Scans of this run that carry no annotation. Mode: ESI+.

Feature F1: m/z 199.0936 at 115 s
110.893; 109,
121.064; 87,
125.098; 125,
153.091; 73,
165.081; 118,
181.084; 380,
182.080; 100,
183.085; 85,
183.113; 69,
199.093; 999

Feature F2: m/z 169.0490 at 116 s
95.082; 110,
109.023; 103,
109.066; 126,
110.998; 81,
123.077; 58,
125.974; 71,
141.051; 212,
141.079; 144,
151.068; 121,
169.045; 999

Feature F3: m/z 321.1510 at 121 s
97.065; 115,
99.080; 74,
217.061; 71,
219.054; 76,
303.137; 547,
304.120; 91,
304.150; 193,
319.029; 78,
319.136; 720,
321.151; 999

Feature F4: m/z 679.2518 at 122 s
337.106; 458,
338.112; 103,
365.136; 999,
366.142; 211

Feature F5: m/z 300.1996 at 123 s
133.085; 146,
177.112; 80,
283.097; 45,
283.175; 999,
284.177; 108

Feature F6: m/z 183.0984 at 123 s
107.083; 127,
109.101; 155,
131.976; 229,
141.959; 110,
148.980; 121,
155.100; 113,
159.963; 306,
160.975; 155,
165.092; 629,
183.097; 999

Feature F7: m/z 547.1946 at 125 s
233.050; 45,
233.077; 164,
337.101; 999,
338.085; 188,
338.106; 166,
339.107; 53

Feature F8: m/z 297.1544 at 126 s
103.035; 981,
133.051; 631,
175.089; 999,
177.060; 753,
218.036; 639,
253.119; 692,
261.106; 666,
273.022; 631,
275.258; 736,
295.062; 683

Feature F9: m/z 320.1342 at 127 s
145.093; 448,
213.097; 379,
261.030; 422,
261.079; 465,
261.101; 594,
261.125; 999,
269.153; 448,
275.193; 353,
285.161; 370,
303.129; 482

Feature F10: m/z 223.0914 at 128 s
92.063; 73,
99.043; 75,
127.117; 90,
145.011; 37,
195.099; 116,
197.068; 90,
205.077; 73,
207.100; 95,
219.056; 65,
223.093; 999

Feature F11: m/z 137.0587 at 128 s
137.037; 165,
137.061; 999,
137.102; 153,
137.499; 44

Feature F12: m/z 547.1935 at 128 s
233.078; 135,
234.083; 53,
337.103; 999,
338.113; 280,
339.112; 43

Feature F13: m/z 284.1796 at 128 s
89.058; 934,
97.051; 361,
113.018; 417,
133.083; 999,
139.099; 422,
209.188; 397,
253.079; 391,
265.227; 361,
265.252; 552,
267.162; 803

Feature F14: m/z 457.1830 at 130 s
178.032; 46,
221.031; 49,
233.069; 45,
241.142; 51,
257.107; 69,
261.103; 124,
375.204; 70,
393.206; 484,
394.208; 70,
457.177; 999

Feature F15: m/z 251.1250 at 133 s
189.047; 35,
191.082; 36,
206.117; 60,
215.064; 42,
216.032; 42,
221.036; 38,
223.065; 67,
223.101; 63,
245.046; 64,
251.128; 999

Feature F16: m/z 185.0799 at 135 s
93.027; 128,
95.075; 126,
99.039; 123,
138.032; 164,
151.076; 221,
153.060; 251,
154.063; 121,
166.054; 233,
167.111; 135,
185.079; 999

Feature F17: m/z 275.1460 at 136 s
121.063; 90,
127.069; 123,
157.075; 104,
169.063; 110,
183.080; 91,
184.111; 145,
210.128; 121,
228.146; 108,
257.125; 117,
275.144; 999

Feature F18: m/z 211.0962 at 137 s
93.069; 121,
105.034; 538,
109.065; 174,
135.082; 103,
149.058; 999,
150.063; 139,
169.124; 311,
193.094; 129,
193.115; 117,
195.058; 117

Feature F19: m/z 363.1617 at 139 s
163.077; 14,
206.085; 10,
233.087; 10,
243.095; 15,
305.157; 53,
306.159; 14,
316.148; 8,
325.155; 9,
346.155; 10,
363.162; 999

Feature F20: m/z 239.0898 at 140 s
109.103; 391,
117.088; 359,
161.097; 285,
163.052; 301,
163.075; 999,
165.068; 322,
203.067; 291,
207.062; 285,
220.050; 307,
227.031; 396

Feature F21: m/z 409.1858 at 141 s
155.071; 65,
209.070; 74,
229.113; 65,
275.101; 64,
277.087; 65,
290.116; 74,
347.061; 62,
365.145; 222,
391.179; 162,
409.189; 999

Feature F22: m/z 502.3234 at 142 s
145.021; 72,
145.054; 103,
199.100; 106,
220.143; 84,
261.099; 113,
264.176; 133,
307.113; 79,
308.214; 80,
409.137; 83,
502.322; 999

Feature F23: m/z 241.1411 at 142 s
83.078; 62,
99.036; 88,
105.035; 82,
126.055; 60,
127.073; 67,
149.094; 60,
163.065; 85,
183.181; 81,
205.065; 93,
241.139; 999

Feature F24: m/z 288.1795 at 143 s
99.049; 241,
118.096; 285,
181.044; 220,
199.090; 223,
233.121; 168,
247.068; 245,
251.048; 168,
261.040; 205,
269.084; 220,
288.176; 999

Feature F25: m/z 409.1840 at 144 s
407.107; 106,
407.187; 912,
409.182; 999

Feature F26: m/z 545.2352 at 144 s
261.109; 66,
283.109; 119,
337.042; 180,
337.103; 999,
338.102; 226,
338.130; 82,
481.221; 111,
481.262; 381,
482.255; 92,
545.243; 819

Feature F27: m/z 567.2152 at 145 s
181.047; 999,
207.129; 345,
251.127; 819,
253.107; 345,
255.138; 345,
323.141; 520,
337.110; 714,
338.120; 493,
343.101; 483,
353.033; 331

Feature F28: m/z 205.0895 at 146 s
95.063; 180,
121.049; 209,
161.063; 269,
163.026; 209,
183.076; 999,
187.030; 265,
187.068; 177,
187.092; 385,
189.046; 622,
196.995; 229

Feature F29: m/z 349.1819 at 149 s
105.022; 47,
136.073; 49,
210.927; 40,
255.058; 39,
275.110; 44,
311.102; 39,
347.093; 53,
347.131; 88,
347.171; 123,
349.180; 999

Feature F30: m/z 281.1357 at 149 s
103.055; 71,
149.131; 46,
165.088; 43,
179.139; 44,
213.151; 52,
221.101; 50,
264.097; 44,
265.145; 242,
265.258; 49,
281.135; 999

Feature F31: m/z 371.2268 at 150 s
89.059; 572,
133.084; 856,
134.094; 276,
177.114; 999,
178.122; 475,
195.125; 303,
221.137; 351,
327.180; 336,
327.202; 272,
369.163; 303

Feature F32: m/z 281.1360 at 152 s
133.095; 86,
151.109; 94,
157.125; 129,
229.259; 112,
243.949; 98,
251.117; 90,
265.129; 104,
265.149; 208,
265.241; 93,
281.137; 999

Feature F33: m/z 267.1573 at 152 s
125.061; 728,
161.092; 814,
163.053; 814,
177.129; 899,
187.065; 842,
213.113; 828,
213.133; 856,
221.046; 999,
249.089; 913,
251.082; 828

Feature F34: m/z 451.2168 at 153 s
113.058; 40,
137.047; 42,
183.051; 44,
225.100; 47,
229.139; 40,
251.132; 44,
271.112; 60,
279.094; 45,
448.139; 41,
451.216; 999

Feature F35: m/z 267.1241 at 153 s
157.087; 736,
163.116; 736,
187.105; 861,
196.052; 902,
196.979; 624,
223.202; 999,
231.055; 722,
232.149; 916,
249.109; 999,
250.154; 833

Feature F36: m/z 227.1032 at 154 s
94.069; 205,
169.081; 330,
173.134; 210,
189.045; 236,
195.063; 194,
207.043; 341,
207.067; 262,
209.148; 205,
211.095; 223,
227.099; 999

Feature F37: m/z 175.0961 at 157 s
105.066; 225,
111.086; 480,
113.088; 108,
129.013; 313,
129.081; 519,
131.168; 264,
157.081; 999,
158.082; 460

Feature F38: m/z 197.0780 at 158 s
172.075; 75,
179.081; 78,
181.049; 103,
197.075; 999

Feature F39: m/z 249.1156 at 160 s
155.104; 171,
161.059; 347,
171.028; 174,
183.076; 211,
189.044; 908,
207.055; 248,
227.103; 582,
233.068; 539,
234.078; 187,
249.117; 999

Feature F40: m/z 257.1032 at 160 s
99.034; 500,
121.059; 482,
135.109; 482,
153.036; 563,
191.113; 491,
193.125; 491,
197.117; 536,
205.015; 545,
221.077; 999,
250.045; 590

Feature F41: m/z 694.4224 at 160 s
181.049; 74,
232.136; 52,
238.114; 54,
262.093; 59,
366.117; 52,
382.236; 73,
383.206; 64,
426.268; 111,
470.285; 60,
694.421; 999

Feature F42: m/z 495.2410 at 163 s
151.013; 208,
151.038; 446,
163.080; 184,
169.046; 205,
181.049; 197,
253.080; 166,
313.090; 200,
337.107; 187,
493.238; 161,
495.240; 999

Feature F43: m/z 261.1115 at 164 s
85.063; 50,
129.043; 48,
131.045; 55,
133.080; 73,
151.042; 42,
191.111; 44,
205.044; 48,
214.170; 42,
259.152; 55,
261.109; 999

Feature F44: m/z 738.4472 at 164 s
175.109; 36,
278.186; 63,
322.223; 50,
338.226; 44,
379.166; 36,
425.134; 43,
426.279; 63,
470.296; 99,
514.307; 46,
738.442; 999

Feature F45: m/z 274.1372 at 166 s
163.002; 454,
195.060; 702,
214.106; 454,
228.115; 776,
237.085; 561,
241.148; 586,
251.056; 553,
255.060; 462,
267.062; 471,
274.136; 999

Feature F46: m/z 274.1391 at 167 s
105.025; 999,
109.026; 937,
113.083; 592,
115.031; 567,
149.099; 690,
169.061; 666,
173.062; 703,
224.170; 604,
255.045; 777,
256.010; 580

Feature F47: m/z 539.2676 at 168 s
181.049; 153,
267.157; 63,
273.009; 48,
283.162; 61,
293.129; 49,
337.112; 116,
481.258; 151,
504.236; 45,
537.271; 74,
539.267; 999

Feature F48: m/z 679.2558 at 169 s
337.102; 567,
338.103; 112,
365.134; 999,
366.137; 292,
367.149; 86

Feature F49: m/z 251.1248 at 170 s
113.064; 46,
117.094; 95,
126.900; 46,
157.025; 46,
161.053; 41,
162.100; 47,
191.107; 64,
218.076; 52,
241.111; 57,
251.124; 999

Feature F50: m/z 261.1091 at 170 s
106.082; 871,
143.089; 757,
166.058; 813,
179.105; 771,
183.081; 999,
216.021; 699,
225.063; 771,
225.147; 799,
237.988; 642,
243.123; 942

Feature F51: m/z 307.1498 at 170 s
91.058; 77,
93.063; 61,
105.027; 61,
105.041; 61,
156.029; 58,
183.131; 58,
191.151; 60,
276.028; 59,
305.140; 140,
307.153; 999

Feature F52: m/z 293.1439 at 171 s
133.093; 77,
171.028; 71,
189.034; 115,
207.053; 287,
233.068; 362,
249.112; 218,
251.074; 173,
271.127; 100,
277.093; 85,
293.143; 999

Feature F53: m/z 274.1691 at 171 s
89.061; 999,
133.086; 631,
134.086; 189,
139.111; 222,
155.099; 192,
177.113; 543,
221.128; 167,
229.026; 165,
255.164; 192,
257.182; 181

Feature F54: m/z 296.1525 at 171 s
131.047; 562,
181.051; 508,
191.105; 607,
193.066; 562,
210.122; 678,
226.095; 491,
237.219; 482,
257.240; 999,
261.105; 527,
277.152; 527

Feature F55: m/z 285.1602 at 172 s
89.059; 736,
91.055; 999,
122.984; 725,
151.139; 648,
182.051; 703,
185.086; 757,
191.109; 790,
211.099; 670,
265.145; 988,
283.156; 977

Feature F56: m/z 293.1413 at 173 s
123.076; 303,
169.030; 298,
207.046; 331,
209.117; 374,
211.174; 554,
233.083; 336,
262.133; 294,
277.040; 336,
277.096; 312,
293.140; 999

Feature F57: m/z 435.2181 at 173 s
89.058; 34,
167.073; 34,
181.047; 53,
202.029; 42,
209.116; 32,
275.096; 49,
281.061; 35,
337.110; 40,
433.204; 47,
435.218; 999

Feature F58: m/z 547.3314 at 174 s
109.067; 202,
133.089; 401,
175.095; 178,
177.088; 165,
177.114; 662,
221.141; 212,
233.078; 266,
337.043; 270,
337.104; 999,
545.193; 216

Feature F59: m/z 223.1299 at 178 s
109.051; 56,
115.073; 45,
129.053; 59,
163.131; 55,
167.057; 69,
177.049; 124,
192.053; 59,
192.189; 78,
219.081; 47,
223.131; 999

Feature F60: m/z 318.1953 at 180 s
89.060; 748,
124.083; 80,
133.086; 999,
134.088; 115,
155.099; 80,
175.097; 75,
177.113; 709,
221.134; 95,
222.130; 60,
283.175; 90

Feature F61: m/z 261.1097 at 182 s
121.102; 62,
133.105; 63,
135.085; 62,
189.116; 55,
197.106; 55,
221.118; 54,
242.129; 90,
245.106; 74,
245.132; 95,
261.110; 999

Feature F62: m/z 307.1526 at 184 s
127.046; 31,
233.116; 39,
249.129; 32,
263.082; 35,
289.131; 37,
290.140; 44,
305.062; 31,
305.109; 75,
305.144; 130,
307.150; 999

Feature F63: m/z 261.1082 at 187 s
174.184; 60,
181.048; 65,
182.093; 67,
199.079; 58,
207.139; 82,
225.125; 71,
226.081; 60,
239.075; 58,
243.163; 60,
261.108; 999

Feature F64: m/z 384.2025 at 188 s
133.084; 70,
156.991; 30,
185.115; 47,
189.041; 30,
210.114; 31,
373.212; 39,
373.714; 45,
381.697; 55,
382.190; 83,
384.202; 999

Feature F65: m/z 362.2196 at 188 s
89.062; 748,
133.084; 999,
134.090; 198,
163.073; 475,
177.113; 969,
195.107; 152,
221.140; 171,
239.146; 202,
283.181; 160,
327.210; 141

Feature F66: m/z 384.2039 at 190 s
90.055; 437,
133.087; 625,
168.073; 453,
177.103; 999,
189.050; 484,
214.095; 617,
267.067; 593,
365.227; 453,
382.140; 476,
382.164; 562

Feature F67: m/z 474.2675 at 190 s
161.066; 53,
249.079; 63,
261.117; 52,
263.113; 61,
270.111; 53,
329.971; 52,
389.154; 65,
426.129; 50,
472.224; 64,
474.266; 999

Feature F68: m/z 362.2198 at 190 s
89.058; 686,
107.017; 445,
133.089; 999,
163.047; 415,
163.074; 566,
164.076; 415,
177.100; 481,
321.228; 500,
331.064; 409,
360.191; 415

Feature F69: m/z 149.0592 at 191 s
105.035; 102,
149.060; 999

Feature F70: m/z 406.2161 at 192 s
133.047; 159,
133.080; 245,
234.062; 146,
245.069; 142,
263.030; 129,
271.076; 153,
357.252; 153,
390.241; 178,
403.705; 155,
406.214; 999

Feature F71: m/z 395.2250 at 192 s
89.059; 949,
133.087; 999,
166.090; 224,
177.109; 647,
210.119; 259,
239.150; 239,
283.178; 335,
376.194; 211,
393.182; 881,
393.277; 269

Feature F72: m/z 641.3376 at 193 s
97.063; 63,
151.049; 49,
183.107; 64,
325.200; 181,
337.086; 84,
407.130; 52,
455.261; 52,
639.315; 48,
639.372; 59,
641.335; 999

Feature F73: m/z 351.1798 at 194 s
123.079; 113,
161.003; 121,
166.073; 131,
233.126; 115,
297.109; 117,
335.194; 144,
336.247; 146,
349.170; 386,
349.188; 432,
351.181; 999

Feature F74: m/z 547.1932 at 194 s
233.078; 166,
337.104; 999,
338.107; 213

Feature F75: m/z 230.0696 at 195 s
105.032; 999,
106.034; 219,
149.058; 236,
150.064; 300,
160.993; 198,
163.026; 310,
197.011; 345,
212.090; 315,
215.023; 759,
230.066; 700

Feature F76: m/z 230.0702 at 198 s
105.036; 999,
106.030; 292,
121.051; 199,
149.052; 231,
179.002; 222,
197.016; 391,
202.185; 207,
207.036; 245,
215.019; 891,
230.072; 698

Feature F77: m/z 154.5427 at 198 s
93.027; 169,
95.048; 155,
97.066; 201,
100.993; 324,
105.035; 512,
109.061; 123,
109.104; 999,
112.084; 153,
119.089; 222

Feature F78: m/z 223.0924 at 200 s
100.994; 85,
105.034; 119,
133.098; 71,
137.063; 86,
164.055; 68,
165.096; 65,
179.990; 61,
183.095; 57,
205.156; 66,
223.095; 999

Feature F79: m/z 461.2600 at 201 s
89.042; 364,
89.060; 433,
133.069; 368,
133.087; 635,
166.089; 374,
177.110; 999,
233.079; 995,
234.082; 242,
251.125; 252,
459.248; 298

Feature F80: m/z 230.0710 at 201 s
105.030; 999,
109.103; 250,
111.080; 223,
150.066; 696,
170.114; 311,
187.087; 215,
189.111; 630,
193.122; 207,
209.076; 238,
215.014; 230

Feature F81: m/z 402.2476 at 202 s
101.025; 49,
120.090; 48,
177.092; 42,
183.093; 47,
233.079; 213,
245.184; 43,
296.096; 49,
373.157; 47,
400.148; 53,
402.249; 999

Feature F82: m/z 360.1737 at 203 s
137.063; 203,
155.100; 176,
163.023; 157,
163.071; 999,
247.056; 251,
249.053; 180,
307.171; 182,
343.089; 166,
343.117; 146,
358.215; 166

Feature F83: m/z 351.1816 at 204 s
209.067; 73,
235.098; 268,
251.119; 84,
293.132; 95,
305.181; 67,
333.212; 62,
349.107; 69,
349.154; 163,
349.194; 181,
351.184; 999

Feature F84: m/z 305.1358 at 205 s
105.039; 999,
123.085; 632,
171.016; 529,
181.050; 495,
211.102; 563,
221.058; 794,
235.085; 521,
249.045; 589,
265.100; 598,
303.121; 529

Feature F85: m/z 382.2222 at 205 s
151.060; 630,
166.095; 977,
167.114; 699,
189.087; 653,
206.075; 577,
223.076; 507,
347.190; 577,
363.165; 999,
365.197; 592,
380.173; 677

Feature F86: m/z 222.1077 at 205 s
86.062; 114,
95.049; 334,
99.048; 114,
111.877; 104,
165.136; 135,
176.106; 241,
177.038; 109,
194.116; 88,
194.124; 132,
222.111; 999

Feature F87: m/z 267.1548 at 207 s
143.049; 90,
152.084; 102,
207.104; 86,
214.131; 127,
215.015; 119,
227.207; 90,
249.144; 95,
251.079; 96,
265.145; 133,
267.158; 999

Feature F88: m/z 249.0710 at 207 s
118.985; 206,
129.043; 214,
141.099; 199,
142.106; 268,
160.991; 257,
177.096; 279,
190.037; 235,
207.146; 199,
247.120; 217,
249.072; 999

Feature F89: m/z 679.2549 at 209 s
97.066; 43,
117.068; 47,
123.078; 47,
133.086; 50,
237.139; 47,
337.108; 559,
338.105; 66,
365.059; 48,
365.136; 999,
366.140; 230

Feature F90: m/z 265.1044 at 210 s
95.048; 55,
99.044; 56,
162.109; 66,
191.113; 64,
205.095; 67,
205.126; 49,
209.120; 87,
225.150; 50,
249.130; 55,
265.104; 999

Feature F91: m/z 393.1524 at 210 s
87.025; 199,
99.040; 196,
151.110; 221,
168.044; 199,
219.058; 242,
233.078; 732,
309.189; 211,
359.178; 242,
391.200; 763,
393.157; 999

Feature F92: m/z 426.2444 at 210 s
109.099; 46,
183.099; 39,
193.082; 49,
225.108; 43,
259.088; 48,
278.978; 34,
408.147; 36,
409.096; 35,
424.225; 48,
426.250; 999

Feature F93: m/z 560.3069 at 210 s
133.085; 125,
177.113; 134,
233.082; 84,
251.144; 86,
337.103; 146,
349.166; 144,
349.194; 98,
351.172; 92,
549.306; 137,
560.308; 999

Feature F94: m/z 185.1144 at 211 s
85.016; 573,
93.069; 617,
97.107; 582,
99.075; 461,
121.096; 999,
124.088; 539,
132.089; 469,
161.035; 591,
163.112; 877,
167.106; 851

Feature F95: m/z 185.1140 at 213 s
85.029; 205,
121.077; 123,
163.087; 111,
163.110; 117,
164.113; 88,
167.091; 146,
167.109; 117,
179.109; 160,
181.121; 228,
185.114; 999

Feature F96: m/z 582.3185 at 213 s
89.056; 247,
133.070; 170,
133.084; 334,
167.072; 175,
177.111; 368,
221.138; 170,
267.159; 378,
337.104; 276,
371.117; 219,
582.320; 999

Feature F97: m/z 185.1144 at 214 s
85.023; 117,
105.937; 97,
123.113; 95,
139.113; 138,
144.001; 81,
156.054; 81,
163.115; 125,
167.109; 91,
181.023; 115,
185.115; 999

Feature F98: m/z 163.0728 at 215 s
105.034; 192,
106.034; 46,
107.067; 56,
163.076; 999

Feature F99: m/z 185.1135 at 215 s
127.079; 130,
136.932; 217,
153.052; 102,
163.112; 182,
163.153; 52,
167.109; 139,
172.955; 260,
185.115; 999

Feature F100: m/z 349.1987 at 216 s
98.984; 76,
173.132; 59,
174.106; 62,
215.098; 61,
304.133; 64,
314.173; 74,
325.988; 63,
333.268; 72,
347.171; 109,
349.196; 999

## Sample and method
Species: Homo sapiens
MS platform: maXis
Extract: 80% methanol
Clinical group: deceased
Material: skin swab
Method: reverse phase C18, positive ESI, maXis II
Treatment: decomposition of donor body outdoors
Study: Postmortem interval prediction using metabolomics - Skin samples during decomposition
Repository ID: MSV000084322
